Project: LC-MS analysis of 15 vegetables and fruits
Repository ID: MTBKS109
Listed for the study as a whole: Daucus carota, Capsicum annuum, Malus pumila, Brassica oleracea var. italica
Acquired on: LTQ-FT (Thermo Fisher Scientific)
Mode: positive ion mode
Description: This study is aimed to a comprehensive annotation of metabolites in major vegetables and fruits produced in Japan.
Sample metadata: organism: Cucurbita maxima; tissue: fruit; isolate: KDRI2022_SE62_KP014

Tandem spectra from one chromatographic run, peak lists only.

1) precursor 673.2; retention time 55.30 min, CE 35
313.3;2620,
325.1;1670,
358.7;1770,
420.9;4622,
422.0;1482,
430.1;4026,
478.3;2050,
495.1;2046,
530.9;1561,
541.2;3274,
545.3;3689,
555.5;3660,
589.6;1305,
600.4;2603,
613.2;3813,
623.1;1780,
630.9;1979,
640.6;4402,
653.2;5361,
654.8;6445,
655.4;10000,
658.8;1489

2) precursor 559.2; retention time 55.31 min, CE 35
197.0;825,
210.9;571,
213.1;898,
215.1;981,
245.0;681,
279.1;544,
293.1;2147,
303.1;2974,
311.3;1726,
321.1;10000,
339.1;9331,
349.2;563,
414.5;545,
425.1;876,
437.0;894,
453.2;2903,
455.1;1075,
473.3;1171,
512.9;1390,
515.4;873,
516.7;781,
541.1;2578

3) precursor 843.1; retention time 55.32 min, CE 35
419.2;4124,
577.3;1125,
644.4;1469,
680.4;8877,
681.7;6455,
778.4;1565,
806.1;1230,
824.4;4319,
825.5;10000

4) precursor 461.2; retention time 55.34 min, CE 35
191.0;627,
192.1;1696,
193.0;1161,
200.2;1703,
212.9;2340,
266.1;673,
299.4;1058,
301.2;850,
303.2;2128,
310.2;3140,
311.0;1726,
313.0;3496,
361.1;1299,
362.3;934,
387.3;941,
392.7;1326,
407.2;1245,
424.2;1161,
430.5;1593,
433.4;4949,
443.2;10000,
444.1;4580

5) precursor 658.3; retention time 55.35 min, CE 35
267.5;450,
313.2;392,
331.2;1227,
375.2;456,
416.3;537,
440.4;1142,
443.0;5151,
460.9;10000,
477.9;3525,
478.6;2617,
510.3;539,
541.2;1335,
543.5;821,
616.3;414,
620.1;393,
622.6;386,
626.6;1995,
628.2;500,
635.0;1998,
640.3;1410,
644.5;666,
649.6;1337

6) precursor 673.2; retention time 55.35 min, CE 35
269.2;3230,
342.3;2654,
412.6;4116,
443.9;3462,
455.4;3384,
462.3;2300,
512.2;3149,
531.4;3662,
569.1;3081,
574.9;2888,
583.3;3804,
596.9;2856,
601.0;2881,
619.1;2452,
629.1;2693,
640.2;4497,
641.0;3662,
654.9;7749,
655.5;8965,
656.3;7021,
663.6;8154,
670.0;10000

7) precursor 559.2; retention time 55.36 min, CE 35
211.0;815,
213.2;914,
245.3;734,
255.2;1206,
293.1;2152,
303.1;3220,
310.9;1769,
321.1;8438,
339.1;10000,
425.2;2087,
443.1;1749,
453.1;983,
455.1;2473,
473.0;745,
496.1;712,
502.1;896,
513.1;1018,
515.4;1927,
523.0;1078,
538.1;989,
541.1;3328,
550.4;894

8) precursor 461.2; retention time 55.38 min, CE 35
255.1;686,
282.9;736,
285.0;823,
309.6;734,
311.0;751,
334.6;706,
341.4;760,
359.0;877,
387.2;1013,
388.4;1256,
407.4;1250,
415.3;2314,
416.2;872,
419.9;949,
421.9;2136,
424.7;2107,
437.0;732,
443.0;10000,
444.1;1863,
446.6;1571,
447.2;848,
461.0;759

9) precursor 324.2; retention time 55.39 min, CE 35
212.1;308,
268.1;10000

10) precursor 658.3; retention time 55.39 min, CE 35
204.1;822,
267.2;1208,
285.2;951,
341.0;1129,
357.2;1203,
359.1;3406,
425.1;675,
443.2;6074,
460.8;10000,
478.4;3389,
486.1;1626,
543.4;750,
556.9;839,
597.4;684,
598.8;4036,
601.1;1020,
614.1;1205,
621.2;652,
623.4;1121,
630.1;927,
639.2;1525,
640.1;2367

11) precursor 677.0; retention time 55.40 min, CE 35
228.1;514,
298.0;447,
316.2;886,
336.8;591,
352.4;682,
403.2;484,
462.3;534,
466.9;839,
497.3;1026,
556.2;884,
557.1;682,
575.2;551,
587.5;479,
600.1;657,
601.1;1016,
632.3;1041,
640.5;765,
641.1;696,
644.1;5430,
645.0;3616,
658.2;5298,
659.2;10000

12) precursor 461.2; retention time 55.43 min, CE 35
160.2;900,
165.0;1102,
175.2;940,
232.8;807,
235.2;1171,
255.1;2465,
272.9;825,
309.3;1492,
310.8;2517,
323.5;933,
357.1;1783,
359.0;1354,
376.4;2361,
384.3;1627,
387.0;1118,
401.2;3130,
414.9;3413,
417.3;1484,
418.9;1532,
443.0;10000,
443.9;807,
461.2;1442

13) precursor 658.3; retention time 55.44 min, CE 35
260.3;1184,
312.9;1027,
340.8;2761,
359.2;931,
443.1;10000,
455.1;1101,
460.8;9312,
474.8;2347,
478.8;1392,
487.3;865,
495.3;1620,
496.1;906,
505.8;1333,
514.5;1115,
527.1;1024,
538.3;2172,
543.2;1940,
565.3;848,
599.9;1489,
640.0;5156,
641.4;1375,
645.3;1593

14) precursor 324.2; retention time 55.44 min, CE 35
212.1;245,
268.1;10000,
306.2;111

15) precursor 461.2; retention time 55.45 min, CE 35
169.1;1573,
181.0;1443,
298.5;2712,
313.3;1404,
319.3;2361,
327.6;2122,
331.9;2236,
339.0;1954,
342.2;1907,
358.3;1571,
368.3;1338,
376.2;5791,
399.1;2930,
402.4;2174,
420.7;1794,
424.1;1611,
426.4;2563,
431.5;1403,
432.1;3440,
440.2;1620,
444.2;10000,
453.0;2517

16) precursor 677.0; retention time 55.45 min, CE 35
191.0;429,
270.9;513,
294.2;588,
316.2;1973,
410.2;572,
421.4;1152,
428.3;1321,
480.9;453,
493.3;497,
533.1;542,
548.1;544,
569.3;568,
573.4;507,
611.2;398,
627.2;685,
631.2;610,
632.7;666,
641.5;614,
644.1;5117,
645.2;1066,
658.2;10000,
659.4;1511

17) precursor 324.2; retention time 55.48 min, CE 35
212.1;415,
268.1;10000,
306.2;131

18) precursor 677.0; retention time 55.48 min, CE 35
271.5;608,
280.2;646,
349.1;541,
437.1;745,
492.3;623,
511.4;770,
515.5;549,
526.4;597,
585.1;682,
595.5;1034,
600.3;1533,
607.5;728,
625.4;594,
632.4;1094,
640.5;703,
641.3;1443,
644.4;3740,
645.1;1530,
651.0;1954,
657.3;587,
658.4;10000,
659.3;1087

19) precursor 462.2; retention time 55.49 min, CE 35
149.9;3926,
217.1;4380,
226.3;4570,
270.3;4353,
311.1;3665,
327.0;3572,
339.2;3184,
340.5;5400,
342.3;3887,
363.6;5000,
388.8;6533,
395.2;3760,
399.2;7729,
414.8;6094,
430.7;4250,
431.3;5142,
438.4;6216,
443.8;8057,
444.9;10000,
447.6;4187,
453.7;6753,
455.0;7197

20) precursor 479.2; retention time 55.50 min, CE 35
173.0;907,
199.0;1399,
254.2;1107,
275.0;2524,
297.2;1035,
299.2;903,
316.5;1118,
375.2;2515,
388.4;1803,
391.3;1037,
414.1;970,
416.4;955,
417.2;2452,
419.1;2120,
421.5;667,
422.3;1187,
433.3;2915,
435.3;879,
460.5;5044,
461.3;10000,
462.6;5195,
469.9;679

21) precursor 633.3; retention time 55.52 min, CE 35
287.1;210,
337.2;134,
398.9;134,
443.4;305,
460.2;606,
478.3;412,
480.5;102,
482.4;106,
510.3;2529,
551.9;164,
557.0;151,
601.2;10000,
615.2;224

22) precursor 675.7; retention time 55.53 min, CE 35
271.3;865,
299.0;369,
315.0;2505,
317.2;529,
373.0;618,
492.3;735,
501.6;400,
511.0;400,
524.3;745,
541.2;663,
584.2;797,
599.0;1157,
604.5;455,
625.3;1063,
629.7;361,
631.4;1602,
639.7;498,
643.2;8643,
644.0;471,
657.2;10000,
658.3;2150,
661.2;557

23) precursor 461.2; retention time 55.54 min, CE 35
160.9;1888,
192.5;1833,
263.0;1937,
309.1;2372,
310.6;2073,
334.1;3975,
343.3;2888,
359.3;1704,
362.9;2625,
388.2;1770,
389.4;1738,
395.0;2411,
408.1;3315,
415.8;3086,
426.8;3813,
427.5;2234,
430.9;4053,
438.2;1959,
444.1;10000,
444.7;4009,
445.4;1952,
452.9;3152

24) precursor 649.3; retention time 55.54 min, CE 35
303.3;556,
312.8;303,
343.0;473,
345.2;995,
469.0;239,
482.1;266,
492.2;1039,
494.0;609,
496.1;1948,
510.3;853,
512.2;430,
514.0;1462,
526.2;10000,
539.1;559,
599.2;2316,
603.0;254,
612.0;220,
617.2;8882,
620.8;291,
630.6;1001,
631.2;8472,
639.6;893

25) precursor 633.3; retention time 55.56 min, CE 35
287.2;264,
460.2;723,
478.2;249,
510.2;1653,
583.1;137,
601.2;10000

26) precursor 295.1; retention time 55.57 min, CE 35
135.0;507,
147.0;10000,
150.8;499,
165.1;5532,
178.9;638,
183.2;523,
195.2;707,
209.0;486,
219.7;627,
221.1;649,
235.1;453,
237.0;1154,
249.0;1026,
250.1;535,
251.0;751,
253.2;928,
259.1;811,
267.2;607,
271.6;533,
276.6;1235,
277.2;7847,
278.2;474

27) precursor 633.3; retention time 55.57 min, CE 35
287.1;103,
288.1;103,
460.1;190,
461.1;640,
478.9;324,
510.2;319,
511.2;1738,
558.0;161,
584.2;122,
601.3;618,
602.2;10000

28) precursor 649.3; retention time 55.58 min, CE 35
206.2;562,
303.1;1015,
313.2;610,
315.2;952,
335.0;633,
345.1;1367,
370.2;642,
387.2;381,
440.2;1265,
494.1;921,
496.3;3979,
508.2;660,
510.3;988,
512.3;1272,
514.2;1284,
526.1;7915,
573.4;551,
599.1;2737,
613.4;767,
617.1;10000,
631.1;9331,
648.9;800

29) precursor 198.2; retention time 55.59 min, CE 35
66.9;1416,
68.9;5288,
71.0;1110,
71.9;1552,
78.9;2236,
80.9;5913,
82.8;10000,
85.9;1713,
93.0;4231,
94.9;4688,
96.9;9014,
100.0;3608,
107.0;5459,
111.0;2164,
114.0;2935,
121.0;5737,
124.9;2366,
128.0;3257,
135.1;1434,
163.1;1354,
180.0;2159,
181.2;1582

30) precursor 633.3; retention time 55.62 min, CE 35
287.2;224,
399.0;135,
460.3;637,
478.2;285,
510.2;1525,
557.1;134,
583.2;108,
601.2;10000

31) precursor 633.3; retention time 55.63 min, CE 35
288.1;132,
400.2;105,
460.3;234,
461.3;464,
479.1;278,
510.3;355,
511.2;1556,
602.2;10000

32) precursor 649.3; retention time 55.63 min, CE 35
303.1;399,
305.3;307,
313.3;801,
345.0;939,
347.2;310,
381.2;523,
478.2;455,
480.1;493,
482.3;322,
494.0;1057,
496.2;1940,
508.1;576,
510.1;376,
512.1;750,
514.1;1609,
526.1;7544,
573.2;324,
585.6;421,
599.1;1055,
613.2;311,
617.2;10000,
631.1;6924

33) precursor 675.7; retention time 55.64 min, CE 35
297.0;507,
315.2;2966,
336.8;540,
423.6;441,
448.2;471,
480.3;933,
492.0;1327,
524.1;912,
537.1;443,
562.7;414,
585.1;938,
586.5;461,
599.2;732,
613.3;392,
625.1;721,
630.9;569,
643.1;6753,
644.3;3379,
647.1;577,
656.7;2529,
657.3;10000,
658.3;2612

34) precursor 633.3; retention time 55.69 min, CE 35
287.1;124,
288.2;112,
460.3;195,
461.3;424,
479.2;197,
510.3;327,
511.2;1045,
557.9;127,
602.1;10000,
602.8;121

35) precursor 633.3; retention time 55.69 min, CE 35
288.3;209,
461.5;239,
462.3;351,
480.2;129,
510.6;293,
511.7;513,
512.4;534,
585.3;125,
600.0;133,
601.3;104,
602.6;1265,
603.2;10000

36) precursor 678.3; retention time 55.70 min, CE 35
323.6;146,
430.6;121,
481.0;193,
498.3;159,
499.1;107,
510.4;109,
522.2;299,
523.0;328,
531.5;103,
535.3;151,
537.2;256,
555.1;172,
556.2;117,
599.1;159,
601.3;482,
633.1;10000,
634.2;265,
646.1;246,
658.4;538,
660.4;861,
661.4;178

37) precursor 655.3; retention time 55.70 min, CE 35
311.2;119,
579.4;445,
623.3;10000,
636.9;204

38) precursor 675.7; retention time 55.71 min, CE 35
315.1;1770,
364.8;396,
427.4;277,
447.7;257,
480.5;609,
492.2;297,
493.5;540,
524.1;525,
541.4;830,
589.1;284,
595.3;291,
604.1;609,
604.7;508,
625.3;239,
630.2;284,
631.3;589,
639.6;248,
643.2;4219,
644.4;270,
655.5;1019,
657.1;10000,
658.3;1458

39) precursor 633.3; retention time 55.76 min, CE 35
289.0;106,
462.2;426,
479.1;107,
480.3;154,
511.3;386,
512.2;731,
601.1;285,
603.1;10000,
603.9;102

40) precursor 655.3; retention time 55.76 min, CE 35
311.3;121,
579.2;333,
623.2;10000,
636.8;148

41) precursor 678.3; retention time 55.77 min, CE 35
498.3;101,
522.6;177,
523.4;121,
537.2;531,
555.2;270,
556.3;150,
588.5;190,
601.2;205,
627.0;209,
632.4;343,
633.2;10000,
646.2;277,
651.1;144,
658.4;501,
660.1;423,
669.5;138

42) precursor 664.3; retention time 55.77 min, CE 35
449.8;122,
492.9;303,
501.2;179,
601.4;219,
607.7;146,
618.0;281,
628.2;150,
632.1;786,
633.1;10000,
641.0;130,
646.2;175,
655.4;372

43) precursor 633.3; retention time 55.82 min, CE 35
462.3;135,
480.3;103,
511.2;215,
512.4;613,
559.1;134,
601.2;274,
602.3;974,
603.3;10000,
617.2;121

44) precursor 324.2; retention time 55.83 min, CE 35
212.0;307,
268.1;10000,
306.3;133

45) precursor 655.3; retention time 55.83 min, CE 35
579.3;241,
623.3;10000

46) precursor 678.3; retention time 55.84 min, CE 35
523.3;213,
555.3;267,
591.5;118,
601.2;497,
611.3;105,
626.2;113,
633.1;10000,
633.8;127,
641.7;155,
646.2;226,
658.2;319,
660.1;831

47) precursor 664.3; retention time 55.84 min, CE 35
451.0;349,
483.5;343,
504.4;367,
510.3;171,
521.5;171,
523.4;190,
546.2;296,
551.3;217,
578.0;216,
579.9;342,
589.2;226,
600.1;489,
601.2;493,
605.0;187,
618.0;215,
620.7;245,
632.2;1365,
633.2;10000,
636.4;895,
646.1;479,
655.5;492,
661.3;834

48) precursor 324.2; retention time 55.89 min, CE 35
212.1;304,
268.1;10000

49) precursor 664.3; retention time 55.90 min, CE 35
451.3;202,
501.7;216,
504.4;119,
522.4;210,
524.3;252,
541.1;234,
586.4;119,
602.0;234,
614.3;652,
620.6;187,
628.1;225,
633.1;10000,
645.9;624,
646.5;157

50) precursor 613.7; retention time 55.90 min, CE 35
229.8;2517,
260.9;10000,
367.4;4827,
381.3;2834,
383.3;3843,
441.3;2524,
450.8;4497,
452.5;7461,
473.9;6006,
485.7;2195,
488.0;2520,
517.0;2668,
518.6;5708,
525.5;3875,
535.1;2668,
553.0;4983,
554.1;5698,
555.1;2522,
567.1;5269,
568.2;6650,
595.3;6577,
612.1;3274

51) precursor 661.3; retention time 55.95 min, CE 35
343.1;3269,
355.4;1079,
373.5;1537,
402.6;1650,
413.4;1931,
484.7;1407,
492.0;974,
506.7;1780,
538.4;7026,
539.3;1918,
581.4;1131,
599.4;4524,
611.2;4084,
612.3;2908,
617.4;1492,
625.1;2316,
629.1;4377,
640.2;1396,
640.9;1443,
643.3;10000,
645.4;4458,
661.6;1368

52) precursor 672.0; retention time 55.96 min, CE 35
267.1;198,
324.4;160,
327.4;140,
355.4;122,
379.2;191,
437.4;145,
499.4;434,
500.1;542,
525.1;294,
531.3;213,
548.2;352,
549.3;138,
595.1;535,
633.9;203,
635.0;233,
639.2;10000,
640.3;2788,
652.3;165,
653.2;420,
654.0;154,
654.8;193,
662.5;153

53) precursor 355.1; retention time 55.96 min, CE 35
146.9;386,
191.0;187,
201.1;259,
203.1;235,
227.1;394,
234.2;236,
239.3;340,
241.1;183,
243.2;231,
261.2;331,
265.3;388,
283.1;176,
297.1;461,
307.4;247,
309.5;299,
311.2;315,
313.7;4438,
319.0;543,
327.3;323,
331.2;587,
336.4;2747,
337.2;10000

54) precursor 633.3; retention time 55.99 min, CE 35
460.2;107,
478.3;127,
510.3;467,
601.2;10000

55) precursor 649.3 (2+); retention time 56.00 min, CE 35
204.1;276,
303.2;392,
305.3;505,
345.0;331,
381.4;275,
408.4;280,
482.3;1047,
487.3;240,
494.0;753,
495.9;751,
510.1;416,
526.2;4758,
528.1;536,
573.1;1323,
580.0;284,
599.3;1924,
613.0;243,
617.2;10000,
621.5;463,
631.2;5518,
633.8;243,
757.6;470

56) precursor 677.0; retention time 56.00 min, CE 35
237.0;441,
382.9;361,
428.2;1093,
486.1;304,
493.4;1188,
496.3;966,
524.2;487,
554.1;608,
581.0;721,
608.4;304,
613.8;416,
624.3;418,
631.5;1191,
635.5;356,
640.5;724,
641.4;1183,
644.2;2905,
645.3;457,
657.3;3716,
658.3;10000,
659.2;3491,
665.3;798

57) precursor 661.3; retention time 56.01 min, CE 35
271.4;432,
341.3;389,
395.5;1472,
435.1;1765,
460.1;981,
489.0;435,
491.3;559,
504.0;801,
506.2;1200,
536.4;389,
538.4;1322,
539.4;3901,
542.5;557,
553.3;600,
611.1;4917,
619.5;1146,
628.9;10000,
629.6;1644,
641.0;848,
643.1;8506,
644.3;811,
645.1;1556

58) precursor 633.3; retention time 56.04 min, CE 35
287.2;104,
460.3;127,
510.2;490,
557.1;143,
601.2;10000,
615.2;120

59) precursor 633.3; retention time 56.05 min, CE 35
371.4;124,
460.2;115,
461.2;236,
510.3;208,
511.1;622,
590.4;116,
595.8;107,
601.3;394,
602.3;10000,
616.1;230

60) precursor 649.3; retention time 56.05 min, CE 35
315.2;749,
345.0;944,
479.8;707,
480.5;668,
487.0;1260,
492.5;950,
494.2;963,
496.0;762,
512.3;609,
514.2;989,
526.0;4158,
528.3;1039,
559.5;667,
571.5;1296,
573.4;897,
575.4;1074,
583.8;958,
589.8;778,
611.1;619,
617.2;10000,
631.0;9712,
632.0;793

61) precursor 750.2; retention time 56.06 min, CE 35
345.2;1083,
485.9;646,
527.2;883,
584.1;1191,
587.2;4302,
602.8;3611,
603.5;1316,
615.4;3379,
634.5;2268,
652.5;1379,
674.9;1130,
682.0;1320,
703.9;1020,
706.7;1879,
714.0;3235,
715.0;2766,
717.3;10000,
721.5;1906,
731.1;9253,
732.6;5073

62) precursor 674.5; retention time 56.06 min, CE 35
251.2;1998,
253.2;1985,
334.9;6865,
394.0;1677,
414.7;1896,
454.6;1013,
457.1;9023,
469.5;1698,
508.0;2969,
512.1;1776,
521.1;1791,
544.8;1304,
549.4;4514,
572.7;4709,
577.3;3162,
628.3;10000,
642.2;3872,
643.2;5762,
645.5;3352,
650.6;6006,
656.4;8843,
657.3;2993

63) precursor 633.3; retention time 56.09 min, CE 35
287.0;154,
460.4;213,
510.3;553,
557.2;154,
601.3;10000,
615.4;106
